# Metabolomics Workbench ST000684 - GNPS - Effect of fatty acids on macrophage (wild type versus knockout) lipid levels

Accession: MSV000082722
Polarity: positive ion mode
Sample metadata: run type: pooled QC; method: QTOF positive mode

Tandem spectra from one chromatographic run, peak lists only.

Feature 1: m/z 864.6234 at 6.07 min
m/z            intensity [%]
184.0734       11
522.5255       6
540.5366       13
679.5656       12
806.5696       100
864.6178       40

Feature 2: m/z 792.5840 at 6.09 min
m/z            intensity [%]
184.0743       30
339.2924       3
603.5374       100
623.5025       2
734.5649       4
775.5533       7

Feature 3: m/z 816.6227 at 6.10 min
m/z            intensity [%]
184.0740       18
627.5354       26
631.5523       4
758.5723       100
799.5492       3

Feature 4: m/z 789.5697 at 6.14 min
m/z            intensity [%]
603.5336       13
604.5378       100

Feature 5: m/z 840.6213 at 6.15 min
m/z            intensity [%]
184.0729       11
653.5471       12
654.5526       18
655.5573       98
782.5705       100

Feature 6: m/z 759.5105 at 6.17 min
m/z            intensity [%]
86.0980        4
125.0004       9
184.0728       100
185.0755       45
497.3432       3
576.5045       2
757.1497       13

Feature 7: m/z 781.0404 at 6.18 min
m/z            intensity [%]
146.9815       5
184.0734       25
575.4991       3
576.5118       7
591.5376       16
592.5385       52
597.4929       16
598.4898       35
639.5599       48
640.5612       100
721.4788       13
721.5062       2
722.4761       48
723.5648       2
758.5703       12
760.5836       2
764.5511       4
781.0291       5

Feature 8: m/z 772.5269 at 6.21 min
m/z            intensity [%]
184.0721       5
185.0757       1
361.2737       2
383.2581       1
385.2737       28
388.2612       15
390.2771       1
412.2597       1
508.2849       2
631.5042       12
720.5552       2
746.5826       1
754.5113       1
772.5364       100

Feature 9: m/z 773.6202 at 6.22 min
m/z            intensity [%]
184.0726       32
185.0755       2
291.2842       1
361.2755       3
362.2763       2
383.2599       1
384.2620       1
385.2739       33
386.2784       38
388.2585       18
389.2654       15
412.2545       2
413.2674       2
509.2797       3
549.4889       9
631.5063       2
632.5138       25
720.5491       4
721.5558       7
722.5065       1
722.5671       2
746.5689       4
747.5723       2
755.5206       3
758.5551       1
773.6138       100

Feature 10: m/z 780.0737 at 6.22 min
m/z            intensity [%]
184.0732       56
575.5050       4
591.5346       85
597.4842       16
638.5414       3
639.5583       100
721.4778       21
722.5572       2
758.5712       6
759.5751       3
763.5476       7
778.0825       3

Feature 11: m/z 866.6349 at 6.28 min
m/z            intensity [%]
184.0734       15
681.5742       3
808.5863       100
866.6302       55

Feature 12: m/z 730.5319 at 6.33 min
m/z            intensity [%]
184.0729       66
575.5011       100
589.5015       2
589.5378       13

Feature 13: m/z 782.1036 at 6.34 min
m/z            intensity [%]
184.0737       87
185.0779       3
641.5729       100

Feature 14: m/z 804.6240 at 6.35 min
m/z            intensity [%]
184.0724       18
619.5604       2
649.5231       2
663.5289       3
746.5706       100

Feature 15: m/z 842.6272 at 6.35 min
m/z            intensity [%]
184.0730       16
657.5706       1
784.5851       28
839.9333       1
842.6254       100

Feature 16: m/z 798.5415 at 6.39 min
m/z            intensity [%]
184.0730       58
185.0773       12
186.0787       5
327.2950       3
385.2754       12
414.2736       7
599.5082       3
613.5547       100
657.5410       4
796.0477       4

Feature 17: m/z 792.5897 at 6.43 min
m/z            intensity [%]
184.0740       25
605.5471       3
606.5530       4
607.5589       20
651.5359       83
652.5359       2
734.5710       41
792.5800       100

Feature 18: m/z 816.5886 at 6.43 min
m/z            intensity [%]
184.0729       13
550.3348       1
629.5513       4
630.5562       5
631.5572       27
675.5369       19
734.5609       1
756.5710       1
813.9626       1
816.5834       100

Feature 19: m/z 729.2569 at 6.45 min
m/z            intensity [%]
184.0698       13
339.2972       4
391.2579       3
391.2864       18
587.4803       4
587.5042       4
588.4952       100
588.5225       15

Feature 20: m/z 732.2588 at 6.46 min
m/z            intensity [%]
124.9996       2
184.0728       100
185.0760       23
714.5995       7
730.2700       2

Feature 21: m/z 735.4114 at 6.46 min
m/z            intensity [%]
86.0975        5
124.9997       11
184.0724       100
184.8558       6
184.9620       3
185.0745       43
478.3276       3
479.3327       4
496.3392       5
497.3427       8
552.5062       3
733.2275       23

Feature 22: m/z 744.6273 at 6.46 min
m/z            intensity [%]
124.9999       3
184.0731       100
601.5189       3
602.5226       4
603.5260       32
734.5622       2
735.5760       5
736.5804       4
742.2111       3

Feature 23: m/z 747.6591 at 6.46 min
m/z            intensity [%]
184.0723       19
185.0752       3
266.2825       4
279.2672       4
364.2607       45
385.2737       100
508.2816       6
607.5078       27
730.5154       3

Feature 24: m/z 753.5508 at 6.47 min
m/z            intensity [%]
184.0739       14
185.0752       5
186.0779       8
187.0798       3
389.2825       2
478.2581       2
478.3295       25
479.3369       4
551.5099       4
570.5229       5
579.5318       2
580.5338       4
581.5242       4
581.5461       8
589.5381       2
612.5198       3
613.5303       2
625.4235       2
625.4501       2
640.3014       3
694.5065       12
694.5405       2
713.4581       2
734.5546       4
734.5847       6
735.5737       4
750.6309       3
753.5471       100

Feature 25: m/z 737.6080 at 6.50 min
m/z            intensity [%]
124.9994       3
184.0733       100
185.0765       48
186.0777       38
187.0806       5
735.2250       4

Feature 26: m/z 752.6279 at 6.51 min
m/z            intensity [%]
184.0727       12
185.0756       5
186.0778       3
279.2663       1
364.2597       2
365.2649       3
366.2678       3
367.2725       2
368.2634       1
385.2734       2
386.2762       5
387.2788       8
388.2843       7
389.2876       4
512.3111       1
580.5434       4
583.5060       11
609.5087       1
610.5199       1
611.5203       6
734.5474       1
734.5834       1
752.6265       100

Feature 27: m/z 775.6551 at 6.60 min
m/z            intensity [%]
184.0744       71
292.3008       3
293.3051       3
385.2756       82
386.2793       100
390.2791       52
391.2821       43
508.2856       5
509.2870       8
633.5276       3
634.5285       53
757.5393       7
773.0746       2

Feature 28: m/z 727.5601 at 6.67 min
m/z            intensity [%]
361.2729       11
362.2775       27
363.2795       31
364.2754       24
365.2633       17
366.2668       16
367.2684       7
486.2886       3
487.2889       3
584.5120       3
585.5195       9
586.5253       100
709.5245       4

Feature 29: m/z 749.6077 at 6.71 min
m/z            intensity [%]
119.0857       2
184.0737       38
185.0764       7
203.1793       5
266.2852       3
269.2261       4
279.2688       3
292.3005       5
305.2869       3
361.2747       100
364.2619       36
387.2904       83
390.2773       75
464.3155       3
484.2841       12
510.2991       6
609.5261       67
732.5311       10

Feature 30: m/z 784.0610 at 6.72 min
m/z            intensity [%]
184.0728       65
185.0762       7
599.5062       7
629.5369       2
642.5835       4
643.5867       100

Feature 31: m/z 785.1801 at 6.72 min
m/z            intensity [%]
184.0731       64
185.0751       12
186.0784       4
313.2748       3
586.5299       4
599.4874       2
600.5191       12
630.5623       3
643.5961       29
644.5927       100
760.5712       3
761.5805       5
761.6217       3
767.6363       2
767.6643       3
782.5536       3
782.5831       5
783.0986       2
783.5605       8
783.5983       3

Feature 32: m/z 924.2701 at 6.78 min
m/z            intensity [%]
184.0737       1
207.0299       1
221.0840       1
223.0640       2
266.9992       3
281.0515       5
297.0799       1
341.0202       8
355.0708       24
356.0696       1
371.1025       22
372.1023       1
415.0324       1
429.0907       20
430.0881       1
445.1217       14
503.1099       3
519.1387       3
577.1358       1
651.1528       1
656.5614       1
782.5870       1
810.6153       1
836.6044       1
837.6252       8
842.5984       1
889.2339       12
924.2726       100

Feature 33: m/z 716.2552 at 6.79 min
m/z            intensity [%]
184.0736       19
339.2894       5
575.5054       100
577.5355       7
593.5978       2

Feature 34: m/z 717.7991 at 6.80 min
m/z            intensity [%]
184.0733       15
577.5181       100

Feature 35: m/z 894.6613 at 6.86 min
m/z            intensity [%]
184.0739       14
836.6179       76
837.6090       2
894.6631       100

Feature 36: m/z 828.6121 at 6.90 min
m/z            intensity [%]
184.0727       5
297.2601       1
315.2712       2
603.5382       2
604.5367       10
627.5279       1
628.5370       3
629.5419       4
643.5656       7
653.5496       1
687.5915       31
727.5485       1
768.5861       1
769.5596       3
770.6041       11
810.6595       1
828.6158       100

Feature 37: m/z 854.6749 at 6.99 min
m/z            intensity [%]
184.0725       17
655.5647       15
669.5826       6
713.6065       5
796.6185       94
854.6750       100

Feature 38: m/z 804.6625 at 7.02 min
m/z            intensity [%]
184.0733       13
605.5519       7
619.5678       15
663.5708       17
746.6075       100

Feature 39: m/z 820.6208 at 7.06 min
m/z            intensity [%]
184.0741       17
679.5707       4
762.6019       100
820.6292       62

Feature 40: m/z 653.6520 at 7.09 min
m/z            intensity [%]
101.1089       5
102.1289       21
252.2663       3
264.2678       31
282.2786       5
284.2589       3
504.5029       4
516.5090       4
516.5251       2
534.5238       100
536.5253       3
552.5339       49
635.5557       3
637.3231       2
653.6524       55

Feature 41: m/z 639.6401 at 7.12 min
m/z            intensity [%]
88.1122        36
223.0483       1
252.2787       1
264.2689       4
509.1764       1
510.1737       1
510.1983       3
510.2723       2
510.2981       3
534.5266       15
552.5112       2
552.5401       11
566.2512       3
566.3207       1
586.5367       2
622.3101       15
622.3312       9
622.4174       2
623.3209       2
639.6429       100

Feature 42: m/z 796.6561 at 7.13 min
m/z            intensity [%]
125.0001       3
184.0735       100
653.5568       3
654.5557       4
655.5656       89
788.6197       4
794.0753       5

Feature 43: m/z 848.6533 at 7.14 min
m/z            intensity [%]
184.0735       16
185.0754       1
789.6176       8
790.6254       60
848.6581       100

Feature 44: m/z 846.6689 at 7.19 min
m/z            intensity [%]
184.0735       11
788.6176       100
846.6685       23

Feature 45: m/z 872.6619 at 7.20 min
m/z            intensity [%]
184.0726       12
789.6122       2
814.6338       100
872.6695       45

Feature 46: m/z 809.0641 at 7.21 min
m/z            intensity [%]
184.0734       17
580.5314       6
624.5085       6
625.5631       2
626.5779       2
667.5688       28
668.5742       100
721.5755       5
749.5593       3
750.5331       2
750.5815       3
752.5355       2
785.6560       2

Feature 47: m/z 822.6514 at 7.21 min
m/z            intensity [%]
184.0735       14
625.5190       1
681.5826       10
811.6731       1
822.6486       100

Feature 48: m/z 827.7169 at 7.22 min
m/z            intensity [%]
184.0737       26
185.0772       1
629.6103       1
642.5856       1
646.6171       1
647.6193       4
664.6254       1
665.6297       7
768.5004       1
809.7186       1
827.7213       100

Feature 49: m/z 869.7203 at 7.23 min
m/z            intensity [%]
184.0738       16
684.5998       5
811.6702       100
869.7225       17

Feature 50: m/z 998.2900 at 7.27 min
m/z            intensity [%]
221.0840       1
223.0624       1
266.9990       2
281.0516       6
295.1045       1
297.0843       1
341.0184       5
355.0709       15
371.1010       16
415.0346       1
429.0899       12
445.1207       10
503.1076       7
519.1211       1
519.1453       1
579.5292       1
605.3121       1
606.3184       1
725.1744       1
940.7126       1
947.1980       1
963.2551       10
964.2625       1
998.2914       100

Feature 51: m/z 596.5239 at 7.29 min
m/z            intensity [%]
297.2392       8
299.2591       14
311.2578       17
313.2737       4
323.2600       2
325.2724       20
337.2711       11
339.2883       11
561.4828       100
579.5067       7
596.5247       47
